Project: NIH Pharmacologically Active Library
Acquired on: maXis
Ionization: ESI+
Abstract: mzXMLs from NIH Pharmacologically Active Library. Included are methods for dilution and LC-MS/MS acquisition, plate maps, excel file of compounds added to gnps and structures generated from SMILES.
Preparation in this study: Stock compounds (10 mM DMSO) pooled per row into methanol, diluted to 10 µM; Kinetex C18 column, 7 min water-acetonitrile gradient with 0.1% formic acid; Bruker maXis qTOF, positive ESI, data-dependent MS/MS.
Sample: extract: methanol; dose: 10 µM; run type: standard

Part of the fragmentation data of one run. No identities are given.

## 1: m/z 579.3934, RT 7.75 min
* pico m/z 137.862, int. 30
* pico m/z 148.113, int. 39
* pico m/z 179.074, int. 34
* pico m/z 239.101, int. 30
* pico m/z 363.201, int. 31
* pico m/z 423.320, int. 38
* pico m/z 435.204, int. 32
* pico m/z 467.272, int. 36
* pico m/z 577.377, int. 70
* pico m/z 579.387, int. 100

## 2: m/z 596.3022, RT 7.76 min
* pico m/z 256.254, int. 4
* pico m/z 329.100, int. 4
* pico m/z 441.212, int. 5
* pico m/z 442.220, int. 5
* pico m/z 497.280, int. 12
* pico m/z 564.253, int. 3
* pico m/z 569.437, int. 4
* pico m/z 593.393, int. 4
* pico m/z 594.481, int. 4
* pico m/z 596.293, int. 100

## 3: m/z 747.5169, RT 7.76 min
* pico m/z 233.078, int. 13
* pico m/z 251.095, int. 9
* pico m/z 269.101, int. 17
* pico m/z 687.489, int. 15
* pico m/z 693.346, int. 23
* pico m/z 694.349, int. 8
* pico m/z 709.379, int. 100
* pico m/z 710.386, int. 30
* pico m/z 711.376, int. 18
* pico m/z 745.508, int. 10

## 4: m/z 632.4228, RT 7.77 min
* pico m/z 137.064, int. 43
* pico m/z 137.101, int. 41
* pico m/z 205.118, int. 71
* pico m/z 248.123, int. 93
* pico m/z 266.133, int. 52
* pico m/z 293.174, int. 100
* pico m/z 294.168, int. 49
* pico m/z 366.177, int. 59
* pico m/z 477.308, int. 45
* pico m/z 480.323, int. 44

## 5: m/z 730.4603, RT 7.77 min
* pico m/z 300.160, int. 53
* pico m/z 306.170, int. 32
* pico m/z 346.174, int. 58
* pico m/z 347.164, int. 25
* pico m/z 670.435, int. 69
* pico m/z 671.429, int. 26
* pico m/z 685.433, int. 46
* pico m/z 686.437, int. 100
* pico m/z 687.444, int. 69
* pico m/z 728.490, int. 40

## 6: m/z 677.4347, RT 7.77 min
* pico m/z 261.077, int. 41
* pico m/z 439.204, int. 61
* pico m/z 495.262, int. 66
* pico m/z 505.277, int. 64
* pico m/z 506.275, int. 33
* pico m/z 551.331, int. 62
* pico m/z 590.435, int. 33
* pico m/z 617.396, int. 38
* pico m/z 675.465, int. 61
* pico m/z 677.439, int. 100

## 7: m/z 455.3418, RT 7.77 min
* pico m/z 135.118, int. 11
* pico m/z 147.076, int. 10
* pico m/z 169.019, int. 10
* pico m/z 198.105, int. 13
* pico m/z 204.020, int. 10
* pico m/z 242.071, int. 11
* pico m/z 349.965, int. 11
* pico m/z 407.046, int. 11
* pico m/z 407.982, int. 10
* pico m/z 455.338, int. 100

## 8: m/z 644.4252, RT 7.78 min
* pico m/z 97.032, int. 53
* pico m/z 165.057, int. 50
* pico m/z 229.129, int. 57
* pico m/z 274.139, int. 63
* pico m/z 320.147, int. 91
* pico m/z 584.397, int. 70
* pico m/z 585.396, int. 61
* pico m/z 586.413, int. 57
* pico m/z 587.405, int. 48
* pico m/z 644.416, int. 100

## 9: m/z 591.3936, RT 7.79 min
* pico m/z 140.145, int. 36
* pico m/z 188.143, int. 35
* pico m/z 422.746, int. 39
* pico m/z 462.246, int. 34
* pico m/z 479.270, int. 100
* pico m/z 480.265, int. 33
* pico m/z 540.329, int. 41
* pico m/z 587.333, int. 37
* pico m/z 588.417, int. 38
* pico m/z 589.402, int. 69

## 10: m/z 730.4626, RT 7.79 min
* pico m/z 217.108, int. 33
* pico m/z 228.114, int. 34
* pico m/z 300.158, int. 51
* pico m/z 671.428, int. 35
* pico m/z 686.440, int. 63
* pico m/z 687.444, int. 58
* pico m/z 727.488, int. 37
* pico m/z 728.502, int. 65
* pico m/z 728.957, int. 40
* pico m/z 730.452, int. 100

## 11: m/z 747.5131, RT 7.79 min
* pico m/z 233.084, int. 28
* pico m/z 251.088, int. 63
* pico m/z 269.104, int. 35
* pico m/z 633.403, int. 28
* pico m/z 663.501, int. 30
* pico m/z 693.357, int. 26
* pico m/z 709.384, int. 100
* pico m/z 710.379, int. 46
* pico m/z 711.367, int. 35
* pico m/z 747.504, int. 47

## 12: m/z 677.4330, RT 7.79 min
* pico m/z 102.088, int. 34
* pico m/z 252.053, int. 34
* pico m/z 439.203, int. 39
* pico m/z 492.371, int. 32
* pico m/z 495.264, int. 100
* pico m/z 505.273, int. 72
* pico m/z 547.287, int. 38
* pico m/z 551.320, int. 45
* pico m/z 675.461, int. 45
* pico m/z 677.430, int. 94

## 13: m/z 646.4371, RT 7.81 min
* pico m/z 207.138, int. 50
* pico m/z 234.148, int. 43
* pico m/z 280.153, int. 54
* pico m/z 320.152, int. 50
* pico m/z 347.176, int. 43
* pico m/z 362.160, int. 47
* pico m/z 376.246, int. 59
* pico m/z 534.302, int. 47
* pico m/z 586.396, int. 90
* pico m/z 644.411, int. 100

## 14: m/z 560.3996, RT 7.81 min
* pico m/z 151.075, int. 76
* pico m/z 179.068, int. 96
* pico m/z 197.082, int. 100
* pico m/z 236.122, int. 57
* pico m/z 239.091, int. 36
* pico m/z 280.089, int. 35
* pico m/z 446.249, int. 47
* pico m/z 448.267, int. 73
* pico m/z 451.231, int. 95
* pico m/z 558.382, int. 48

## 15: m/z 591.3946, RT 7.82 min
* pico m/z 179.980, int. 30
* pico m/z 184.884, int. 30
* pico m/z 248.209, int. 30
* pico m/z 305.148, int. 35
* pico m/z 347.293, int. 30
* pico m/z 461.252, int. 34
* pico m/z 463.312, int. 37
* pico m/z 479.255, int. 100
* pico m/z 491.069, int. 40
* pico m/z 585.294, int. 31

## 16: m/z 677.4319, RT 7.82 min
* pico m/z 145.067, int. 47
* pico m/z 159.078, int. 59
* pico m/z 185.889, int. 59
* pico m/z 393.158, int. 63
* pico m/z 399.134, int. 51
* pico m/z 505.270, int. 80
* pico m/z 565.292, int. 56
* pico m/z 591.365, int. 45
* pico m/z 617.406, int. 100
* pico m/z 675.473, int. 56

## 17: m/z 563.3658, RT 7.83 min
* pico m/z 133.065, int. 57
* pico m/z 151.075, int. 60
* pico m/z 179.070, int. 81
* pico m/z 181.122, int. 52
* pico m/z 197.080, int. 99
* pico m/z 391.210, int. 47
* pico m/z 451.232, int. 34
* pico m/z 560.389, int. 91
* pico m/z 561.395, int. 77
* pico m/z 563.358, int. 100

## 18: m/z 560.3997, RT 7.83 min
* pico m/z 151.075, int. 29
* pico m/z 179.069, int. 60
* pico m/z 197.080, int. 23
* pico m/z 276.122, int. 25
* pico m/z 336.145, int. 26
* pico m/z 391.208, int. 37
* pico m/z 446.252, int. 50
* pico m/z 448.262, int. 63
* pico m/z 558.372, int. 100
* pico m/z 560.394, int. 94

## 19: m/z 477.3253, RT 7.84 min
* pico m/z 153.054, int. 74
* pico m/z 154.061, int. 15
* pico m/z 253.063, int. 29
* pico m/z 254.076, int. 14
* pico m/z 302.075, int. 13
* pico m/z 365.192, int. 71
* pico m/z 366.201, int. 35
* pico m/z 438.335, int. 13
* pico m/z 475.329, int. 16
* pico m/z 477.323, int. 100

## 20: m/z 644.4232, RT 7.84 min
* pico m/z 215.102, int. 41
* pico m/z 223.095, int. 100
* pico m/z 228.143, int. 48
* pico m/z 232.126, int. 43
* pico m/z 280.161, int. 44
* pico m/z 302.139, int. 42
* pico m/z 472.258, int. 94
* pico m/z 477.316, int. 52
* pico m/z 586.411, int. 47
* pico m/z 642.433, int. 73

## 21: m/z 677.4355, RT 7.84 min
* pico m/z 199.044, int. 35
* pico m/z 233.085, int. 31
* pico m/z 261.077, int. 34
* pico m/z 439.213, int. 40
* pico m/z 495.274, int. 38
* pico m/z 506.278, int. 36
* pico m/z 561.346, int. 30
* pico m/z 617.406, int. 100
* pico m/z 618.406, int. 63
* pico m/z 675.493, int. 29

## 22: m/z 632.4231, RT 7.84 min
* pico m/z 179.095, int. 39
* pico m/z 205.124, int. 28
* pico m/z 248.128, int. 100
* pico m/z 266.143, int. 79
* pico m/z 293.172, int. 43
* pico m/z 449.259, int. 27
* pico m/z 593.925, int. 27
* pico m/z 628.897, int. 28
* pico m/z 629.409, int. 27
* pico m/z 632.417, int. 42

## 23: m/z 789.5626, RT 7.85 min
* pico m/z 235.088, int. 69
* pico m/z 279.082, int. 100
* pico m/z 290.154, int. 55
* pico m/z 305.192, int. 61
* pico m/z 492.315, int. 54
* pico m/z 511.344, int. 63
* pico m/z 538.577, int. 57
* pico m/z 712.433, int. 51
* pico m/z 729.519, int. 67
* pico m/z 787.584, int. 55

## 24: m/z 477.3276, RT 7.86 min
* pico m/z 153.055, int. 100
* pico m/z 154.057, int. 14
* pico m/z 155.064, int. 3
* pico m/z 171.065, int. 6
* pico m/z 253.066, int. 8
* pico m/z 365.193, int. 51
* pico m/z 366.196, int. 16
* pico m/z 367.198, int. 4
* pico m/z 417.295, int. 3
* pico m/z 475.319, int. 5

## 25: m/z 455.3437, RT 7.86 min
* pico m/z 49.904, int. 7
* pico m/z 97.026, int. 8
* pico m/z 109.027, int. 7
* pico m/z 125.060, int. 10
* pico m/z 147.078, int. 7
* pico m/z 153.055, int. 100
* pico m/z 154.059, int. 12
* pico m/z 195.063, int. 8
* pico m/z 208.019, int. 6
* pico m/z 455.350, int. 9

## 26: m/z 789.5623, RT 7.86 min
* pico m/z 219.167, int. 86
* pico m/z 233.078, int. 88
* pico m/z 279.087, int. 64
* pico m/z 305.194, int. 56
* pico m/z 505.273, int. 61
* pico m/z 511.352, int. 48
* pico m/z 565.292, int. 63
* pico m/z 568.416, int. 60
* pico m/z 677.423, int. 100
* pico m/z 786.590, int. 70

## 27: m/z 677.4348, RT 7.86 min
* pico m/z 233.079, int. 25
* pico m/z 393.152, int. 23
* pico m/z 495.261, int. 23
* pico m/z 505.280, int. 46
* pico m/z 506.268, int. 21
* pico m/z 565.297, int. 30
* pico m/z 617.397, int. 40
* pico m/z 674.452, int. 23
* pico m/z 675.463, int. 37
* pico m/z 677.425, int. 100

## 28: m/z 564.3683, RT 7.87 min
* pico m/z 135.082, int. 53
* pico m/z 151.078, int. 56
* pico m/z 161.059, int. 73
* pico m/z 179.073, int. 77
* pico m/z 197.080, int. 100
* pico m/z 391.207, int. 52
* pico m/z 501.379, int. 66
* pico m/z 503.334, int. 50
* pico m/z 561.392, int. 92
* pico m/z 564.369, int. 43

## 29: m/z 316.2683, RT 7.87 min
* pico m/z 133.111, int. 38
* pico m/z 153.098, int. 41
* pico m/z 185.117, int. 39
* pico m/z 230.166, int. 37
* pico m/z 231.163, int. 38
* pico m/z 259.197, int. 56
* pico m/z 285.216, int. 42
* pico m/z 286.210, int. 38
* pico m/z 300.232, int. 100
* pico m/z 301.235, int. 54

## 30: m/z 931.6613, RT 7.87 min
* pico m/z 153.054, int. 13
* pico m/z 305.107, int. 9
* pico m/z 308.156, int. 8
* pico m/z 326.164, int. 11
* pico m/z 365.191, int. 14
* pico m/z 477.318, int. 100
* pico m/z 478.314, int. 29
* pico m/z 479.323, int. 10
* pico m/z 812.535, int. 8
* pico m/z 929.621, int. 20

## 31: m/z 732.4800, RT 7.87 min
* pico m/z 214.158, int. 86
* pico m/z 288.159, int. 93
* pico m/z 288.256, int. 85
* pico m/z 390.239, int. 100
* pico m/z 409.753, int. 79
* pico m/z 477.321, int. 80
* pico m/z 612.421, int. 80
* pico m/z 651.518, int. 81
* pico m/z 704.815, int. 89
* pico m/z 730.452, int. 78

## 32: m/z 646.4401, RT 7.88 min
* pico m/z 216.140, int. 24
* pico m/z 234.155, int. 22
* pico m/z 262.142, int. 21
* pico m/z 280.152, int. 21
* pico m/z 362.157, int. 25
* pico m/z 414.253, int. 24
* pico m/z 474.279, int. 31
* pico m/z 586.407, int. 100
* pico m/z 587.408, int. 22
* pico m/z 644.418, int. 33

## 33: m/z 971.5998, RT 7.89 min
* pico m/z 857.444, int. 22
* pico m/z 858.462, int. 23
* pico m/z 869.531, int. 22
* pico m/z 881.491, int. 17
* pico m/z 897.511, int. 100
* pico m/z 898.516, int. 71
* pico m/z 899.520, int. 50
* pico m/z 938.594, int. 43
* pico m/z 939.587, int. 17
* pico m/z 971.590, int. 45

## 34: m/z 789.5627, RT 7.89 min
* pico m/z 124.088, int. 57
* pico m/z 205.087, int. 70
* pico m/z 207.098, int. 100
* pico m/z 235.097, int. 63
* pico m/z 279.090, int. 91
* pico m/z 305.195, int. 55
* pico m/z 393.155, int. 68
* pico m/z 512.359, int. 79
* pico m/z 677.429, int. 99
* pico m/z 678.430, int. 56

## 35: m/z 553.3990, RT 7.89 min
* pico m/z 106.084, int. 35
* pico m/z 163.115, int. 44
* pico m/z 181.131, int. 36
* pico m/z 190.123, int. 78
* pico m/z 236.127, int. 54
* pico m/z 254.137, int. 100
* pico m/z 313.178, int. 66
* pico m/z 314.183, int. 35
* pico m/z 513.459, int. 35
* pico m/z 550.635, int. 51

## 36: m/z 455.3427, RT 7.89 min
* pico m/z 97.067, int. 25
* pico m/z 105.029, int. 23
* pico m/z 125.061, int. 72
* pico m/z 135.044, int. 46
* pico m/z 144.928, int. 23
* pico m/z 153.056, int. 100
* pico m/z 171.062, int. 63
* pico m/z 179.100, int. 25
* pico m/z 290.110, int. 26
* pico m/z 449.797, int. 23

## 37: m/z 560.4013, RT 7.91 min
* pico m/z 190.121, int. 47
* pico m/z 197.082, int. 49
* pico m/z 208.132, int. 43
* pico m/z 236.127, int. 71
* pico m/z 254.139, int. 60
* pico m/z 305.173, int. 47
* pico m/z 388.245, int. 83
* pico m/z 448.265, int. 97
* pico m/z 500.369, int. 100
* pico m/z 501.373, int. 51

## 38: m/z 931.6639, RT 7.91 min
* pico m/z 125.061, int. 3
* pico m/z 153.056, int. 9
* pico m/z 171.064, int. 15
* pico m/z 172.068, int. 3
* pico m/z 365.194, int. 7
* pico m/z 366.197, int. 3
* pico m/z 417.297, int. 3
* pico m/z 477.319, int. 100
* pico m/z 478.321, int. 26
* pico m/z 479.324, int. 9

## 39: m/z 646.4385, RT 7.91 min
* pico m/z 180.141, int. 24
* pico m/z 234.149, int. 42
* pico m/z 262.147, int. 27
* pico m/z 474.284, int. 29
* pico m/z 477.319, int. 46
* pico m/z 478.322, int. 20
* pico m/z 586.400, int. 35
* pico m/z 587.407, int. 20
* pico m/z 644.422, int. 23
* pico m/z 646.431, int. 100

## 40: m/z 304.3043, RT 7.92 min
* pico m/z 91.054, int. 30
* pico m/z 136.092, int. 22
* pico m/z 176.994, int. 20
* pico m/z 188.107, int. 20
* pico m/z 194.971, int. 19
* pico m/z 212.236, int. 100
* pico m/z 224.968, int. 21
* pico m/z 231.133, int. 20
* pico m/z 232.135, int. 22
* pico m/z 262.123, int. 27

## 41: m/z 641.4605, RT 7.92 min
* pico m/z 317.182, int. 29
* pico m/z 335.202, int. 13
* pico m/z 377.231, int. 11
* pico m/z 388.251, int. 21
* pico m/z 417.288, int. 12
* pico m/z 477.317, int. 100
* pico m/z 478.321, int. 29
* pico m/z 584.385, int. 21
* pico m/z 586.411, int. 12
* pico m/z 639.413, int. 14

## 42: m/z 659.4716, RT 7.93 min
* pico m/z 223.142, int. 55
* pico m/z 269.147, int. 89
* pico m/z 333.140, int. 49
* pico m/z 334.125, int. 78
* pico m/z 417.272, int. 38
* pico m/z 465.334, int. 50
* pico m/z 487.318, int. 43
* pico m/z 547.339, int. 60
* pico m/z 599.434, int. 100
* pico m/z 600.441, int. 41

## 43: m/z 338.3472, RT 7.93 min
* pico m/z 103.098, int. 14
* pico m/z 108.082, int. 14
* pico m/z 121.098, int. 20
* pico m/z 138.135, int. 15
* pico m/z 156.994, int. 15
* pico m/z 160.109, int. 15
* pico m/z 185.125, int. 29
* pico m/z 256.266, int. 100
* pico m/z 257.266, int. 16
* pico m/z 268.051, int. 20

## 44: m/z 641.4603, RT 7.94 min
* pico m/z 216.145, int. 16
* pico m/z 302.213, int. 18
* pico m/z 303.205, int. 17
* pico m/z 365.197, int. 22
* pico m/z 379.087, int. 15
* pico m/z 472.267, int. 18
* pico m/z 477.315, int. 100
* pico m/z 478.326, int. 30
* pico m/z 554.426, int. 22
* pico m/z 584.385, int. 38

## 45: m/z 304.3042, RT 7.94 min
* pico m/z 47.055, int. 23
* pico m/z 51.030, int. 21
* pico m/z 91.055, int. 50
* pico m/z 144.041, int. 24
* pico m/z 162.094, int. 49
* pico m/z 205.087, int. 24
* pico m/z 212.240, int. 100
* pico m/z 213.114, int. 23
* pico m/z 256.098, int. 24
* pico m/z 259.134, int. 23

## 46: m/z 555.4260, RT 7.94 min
* pico m/z 174.091, int. 21
* pico m/z 234.109, int. 17
* pico m/z 252.128, int. 21
* pico m/z 313.187, int. 19
* pico m/z 388.247, int. 19
* pico m/z 391.279, int. 100
* pico m/z 392.281, int. 25
* pico m/z 498.356, int. 18
* pico m/z 525.161, int. 16
* pico m/z 553.353, int. 35

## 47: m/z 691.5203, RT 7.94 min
* pico m/z 115.071, int. 39
* pico m/z 219.032, int. 36
* pico m/z 368.963, int. 38
* pico m/z 467.263, int. 36
* pico m/z 467.305, int. 32
* pico m/z 477.331, int. 32
* pico m/z 577.362, int. 51
* pico m/z 579.381, int. 57
* pico m/z 688.441, int. 47
* pico m/z 689.497, int. 100

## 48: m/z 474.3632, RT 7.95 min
* pico m/z 97.023, int. 11
* pico m/z 125.061, int. 12
* pico m/z 153.053, int. 23
* pico m/z 160.106, int. 10
* pico m/z 171.064, int. 13
* pico m/z 250.106, int. 19
* pico m/z 305.178, int. 10
* pico m/z 362.230, int. 100
* pico m/z 363.232, int. 20
* pico m/z 365.190, int. 13

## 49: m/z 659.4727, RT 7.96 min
* pico m/z 223.144, int. 62
* pico m/z 269.149, int. 50
* pico m/z 353.207, int. 63
* pico m/z 381.280, int. 35
* pico m/z 465.330, int. 37
* pico m/z 549.332, int. 40
* pico m/z 578.467, int. 39
* pico m/z 599.443, int. 100
* pico m/z 601.446, int. 36
* pico m/z 659.463, int. 65

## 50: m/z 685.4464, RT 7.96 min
* pico m/z 184.889, int. 69
* pico m/z 192.954, int. 63
* pico m/z 259.091, int. 64
* pico m/z 381.283, int. 58
* pico m/z 481.804, int. 58
* pico m/z 577.369, int. 69
* pico m/z 609.403, int. 63
* pico m/z 618.416, int. 58
* pico m/z 683.431, int. 100
* pico m/z 683.539, int. 60

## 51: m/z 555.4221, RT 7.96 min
* pico m/z 147.114, int. 34
* pico m/z 234.114, int. 30
* pico m/z 274.041, int. 63
* pico m/z 290.042, int. 84
* pico m/z 391.281, int. 100
* pico m/z 392.286, int. 36
* pico m/z 443.286, int. 61
* pico m/z 498.365, int. 38
* pico m/z 552.347, int. 34
* pico m/z 553.324, int. 42

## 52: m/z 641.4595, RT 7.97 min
* pico m/z 165.052, int. 60
* pico m/z 179.068, int. 80
* pico m/z 214.119, int. 89
* pico m/z 225.077, int. 72
* pico m/z 260.132, int. 66
* pico m/z 278.143, int. 57
* pico m/z 417.306, int. 56
* pico m/z 477.312, int. 64
* pico m/z 478.331, int. 100
* pico m/z 524.375, int. 55

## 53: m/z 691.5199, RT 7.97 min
* pico m/z 216.137, int. 41
* pico m/z 216.181, int. 43
* pico m/z 302.249, int. 57
* pico m/z 376.193, int. 41
* pico m/z 413.266, int. 73
* pico m/z 452.796, int. 42
* pico m/z 579.401, int. 100
* pico m/z 580.389, int. 52
* pico m/z 583.871, int. 43
* pico m/z 689.485, int. 43

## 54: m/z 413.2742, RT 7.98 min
* pico m/z 147.117, int. 15
* pico m/z 157.096, int. 17
* pico m/z 171.004, int. 46
* pico m/z 189.015, int. 77
* pico m/z 190.019, int. 39
* pico m/z 196.969, int. 24
* pico m/z 206.961, int. 17
* pico m/z 235.156, int. 15
* pico m/z 301.140, int. 100
* pico m/z 302.146, int. 27

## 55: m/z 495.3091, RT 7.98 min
* pico m/z 145.922, int. 77
* pico m/z 151.092, int. 76
* pico m/z 158.941, int. 74
* pico m/z 166.878, int. 79
* pico m/z 192.139, int. 71
* pico m/z 205.210, int. 82
* pico m/z 210.128, int. 80
* pico m/z 273.803, int. 100
* pico m/z 475.832, int. 86
* pico m/z 493.389, int. 92

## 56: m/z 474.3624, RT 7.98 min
* pico m/z 173.031, int. 15
* pico m/z 249.066, int. 34
* pico m/z 250.065, int. 17
* pico m/z 305.132, int. 75
* pico m/z 306.132, int. 19
* pico m/z 360.213, int. 25
* pico m/z 361.193, int. 100
* pico m/z 362.229, int. 29
* pico m/z 472.336, int. 22
* pico m/z 474.356, int. 48

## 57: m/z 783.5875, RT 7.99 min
* pico m/z 281.173, int. 3
* pico m/z 301.141, int. 9
* pico m/z 302.146, int. 3
* pico m/z 391.277, int. 4
* pico m/z 393.297, int. 100
* pico m/z 394.299, int. 28
* pico m/z 395.299, int. 5
* pico m/z 413.267, int. 67
* pico m/z 414.270, int. 13
* pico m/z 415.276, int. 4

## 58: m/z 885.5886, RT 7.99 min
* pico m/z 301.141, int. 4
* pico m/z 381.255, int. 3
* pico m/z 413.264, int. 30
* pico m/z 414.266, int. 13
* pico m/z 493.380, int. 4
* pico m/z 495.298, int. 100
* pico m/z 496.303, int. 29
* pico m/z 497.306, int. 8
* pico m/z 498.288, int. 3
* pico m/z 513.305, int. 3

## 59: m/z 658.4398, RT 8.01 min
* pico m/z 228.138, int. 27
* pico m/z 246.147, int. 33
* pico m/z 256.132, int. 23
* pico m/z 274.143, int. 34
* pico m/z 275.143, int. 15
* pico m/z 292.154, int. 40
* pico m/z 426.260, int. 17
* pico m/z 486.283, int. 27
* pico m/z 598.405, int. 27
* pico m/z 658.431, int. 100

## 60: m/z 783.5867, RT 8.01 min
* pico m/z 122.094, int. 4
* pico m/z 189.012, int. 6
* pico m/z 279.160, int. 4
* pico m/z 301.143, int. 19
* pico m/z 391.281, int. 83
* pico m/z 392.286, int. 19
* pico m/z 393.295, int. 21
* pico m/z 394.300, int. 7
* pico m/z 413.267, int. 100
* pico m/z 414.269, int. 34
